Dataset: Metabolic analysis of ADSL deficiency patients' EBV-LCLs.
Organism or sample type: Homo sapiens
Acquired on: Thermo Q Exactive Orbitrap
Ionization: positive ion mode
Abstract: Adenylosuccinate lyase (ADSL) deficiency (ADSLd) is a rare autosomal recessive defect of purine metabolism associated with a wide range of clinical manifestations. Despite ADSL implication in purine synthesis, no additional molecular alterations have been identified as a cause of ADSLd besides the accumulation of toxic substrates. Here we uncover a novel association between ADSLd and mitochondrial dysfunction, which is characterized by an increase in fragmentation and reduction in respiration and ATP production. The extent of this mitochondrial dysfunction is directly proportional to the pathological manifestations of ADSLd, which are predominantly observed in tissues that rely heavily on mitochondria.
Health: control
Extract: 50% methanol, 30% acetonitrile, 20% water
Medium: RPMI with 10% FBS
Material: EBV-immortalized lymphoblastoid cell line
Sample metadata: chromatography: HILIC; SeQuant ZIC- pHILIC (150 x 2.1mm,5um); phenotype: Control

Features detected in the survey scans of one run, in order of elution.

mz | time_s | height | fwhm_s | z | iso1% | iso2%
174.113 | 981 | 1.4e5 | 336 | - | - | -
218.186 | 982 | 1.1e6 | 45 | - | - | -
98.984 | 982 | 4.0e5 | 9 | - | - | -
134.081 | 983 | 1.5e5 | 129 | - | - | -
155.054 | 983 | 8.4e4 | 114 | - | - | -
252.159 | 983 | 8.4e4 | 122 | - | - | -
219.190 | 991 | 1.2e5 | 34 | - | - | -
98.984 | 993 | 4.0e5 | 11 | - | - | -
129.139 | 993 | 8.6e4 | 124 | - | - | -
180.045 | 997 | 7.9e5 | 306 | - | - | -
167.082 | 997 | 1.1e5 | 11 | - | - | -
143.107 | 1000 | 9.8e4 | 255 | - | - | -
212.082 | 1000 | 9.0e4 | 95 | - | - | -
621.194 | 1001 | 1.0e5 | 33 | - | - | -
710.506 | 1001 | 9.5e4 | 10 | - | - | -
140.071 | 1001 | 9.1e4 | 20 | - | - | -
709.792 | 1002 | 2.0e5 | 8 | - | - | -
156.102 | 1002 | 1.4e5 | 399 | - | - | -
157.029 | 1005 | 2.1e5 | 259 | - | - | -
162.985 | 1005 | 1.3e5 | 307 | - | - | -
166.065 | 1005 | 1.1e5 | 194 | - | - | -
140.021 | 1005 | 1.1e5 | 269 | - | - | -
172.133 | 1005 | 9.2e4 | 130 | - | - | -
97.991 | 1006 | 7.4e5 | 281 | - | - | -
123.040 | 1006 | 6.3e5 | 260 | - | - | -
241.155 | 1006 | 5.3e5 | 404 | 1 | 18 | -
160.181 | 1006 | 2.1e5 | 227 | - | - | -
139.050 | 1006 | 1.5e5 | 111 | - | - | -
228.084 | 1006 | 1.1e5 | 130 | - | - | -
179.107 | 1006 | 1.1e5 | 270 | - | - | -
621.695 | 1006 | 1.0e5 | 18 | - | - | -
244.079 | 1006 | 8.7e4 | 102 | - | - | -
109.101 | 1006 | 8.1e4 | 113 | - | - | -
98.984 | 1008 | 4.1e5 | 15 | - | - | -
212.085 | 1008 | 2.1e5 | 186 | - | - | -
286.201 | 1008 | 9.2e4 | 125 | - | - | -
827.755 | 1008 | 8.4e4 | 8 | - | - | -
358.050 | 1009 | 1.6e5 | 116 | - | - | -
225.148 | 1009 | 8.6e4 | 238 | - | - | -
125.038 | 1010 | 9.8e4 | 251 | - | - | -
193.095 | 1011 | 1.5e5 | 102 | - | - | -
203.114 | 1013 | 8.5e4 | 18 | - | - | -
709.647 | 1016 | 8.3e4 | 18 | - | - | -
212.109 | 1022 | 8.5e4 | 116 | - | - | -
98.984 | 1027 | 4.1e5 | 13 | - | - | -
170.118 | 1027 | 1.4e5 | 336 | - | - | -
621.318 | 1032 | 1.4e5 | 17 | - | - | -
98.984 | 1036 | 3.9e5 | 9 | - | - | -
251.164 | 1036 | 8.3e4 | 246 | - | - | -
128.107 | 1038 | 8.4e4 | 59 | - | - | -
197.117 | 1041 | 1.4e5 | 256 | - | - | -
710.221 | 1042 | 1.9e5 | 13 | - | - | -
828.089 | 1042 | 1.7e5 | 9 | - | - | -
167.082 | 1043 | 1.1e5 | 65 | - | - | -
140.071 | 1043 | 9.4e4 | 48 | - | - | -
141.051 | 1045 | 1.7e5 | 226 | - | - | -
215.023 | 1045 | 1.1e5 | 286 | - | - | -
143.040 | 1048 | 2.0e5 | 112 | - | - | -
241.144 | 1048 | 9.0e4 | 88 | - | - | -
318.264 | 1051 | 1.0e5 | 216 | - | - | -
250.051 | 1055 | 5.7e5 | 111 | 1 | 11 | -
709.934 | 1055 | 2.3e5 | 18 | - | - | -
98.984 | 1056 | 3.9e5 | 10 | - | - | -
236.113 | 1059 | 1.5e5 | 235 | - | - | -
235.154 | 1059 | 9.7e4 | 130 | - | - | -
223.097 | 1061 | 9.5e4 | 288 | - | - | -
174.992 | 1062 | 1.5e5 | 130 | - | - | -
414.850 | 1064 | 8.6e4 | 42 | - | - | -
348.029 | 1065 | 1.5e5 | 225 | - | - | -
130.967 | 1065 | 8.3e4 | 107 | - | - | -
332.005 | 1066 | 2.1e5 | 301 | - | - | -
226.069 | 1067 | 1.5e5 | 117 | - | - | -
828.424 | 1067 | 9.6e4 | 23 | - | - | -
306.254 | 1067 | 9.4e4 | 126 | - | - | -
828.255 | 1070 | 9.4e4 | 25 | - | - | -
122.006 | 1071 | 9.8e4 | 16 | - | - | -
231.084 | 1071 | 8.7e4 | 52 | - | - | -
96.957 | 1074 | 1.6e5 | 37 | - | - | -
105.042 | 1075 | 6.4e5 | 10 | - | - | -
179.010 | 1075 | 8.4e4 | 33 | - | - | -
137.984 | 1076 | 4.2e5 | 57 | - | - | -
162.929 | 1078 | 3.2e5 | 32 | - | - | -
350.230 | 1078 | 1.3e5 | 11 | - | - | -
256.059 | 1079 | 2.5e5 | 16 | - | - | -
261.131 | 1079 | 1.6e5 | 31 | - | - | -
201.110 | 1079 | 1.0e5 | 20 | - | - | -
177.976 | 1079 | 8.6e4 | 14 | - | - | -
173.078 | 1080 | 2.4e5 | 29 | - | - | -
128.995 | 1080 | 1.9e5 | 5 | - | - | -
393.209 | 1080 | 9.2e4 | 13 | - | - | -
154.947 | 1080 | 9.1e4 | 17 | - | - | -
257.136 | 1080 | 9.0e4 | 18 | - | - | -
331.209 | 1080 | 8.2e4 | 37 | - | - | -
128.948 | 1081 | 1.2e6 | 10 | - | - | -
128.945 | 1081 | 4.8e5 | 7 | - | - | -
203.956 | 1081 | 3.6e5 | 28 | - | - | -
348.990 | 1081 | 2.9e5 | 29 | - | - | -
136.950 | 1081 | 2.8e5 | 29 | - | - | -
140.972 | 1081 | 2.3e5 | 28 | - | - | -
186.944 | 1081 | 2.3e5 | 24 | - | - | -
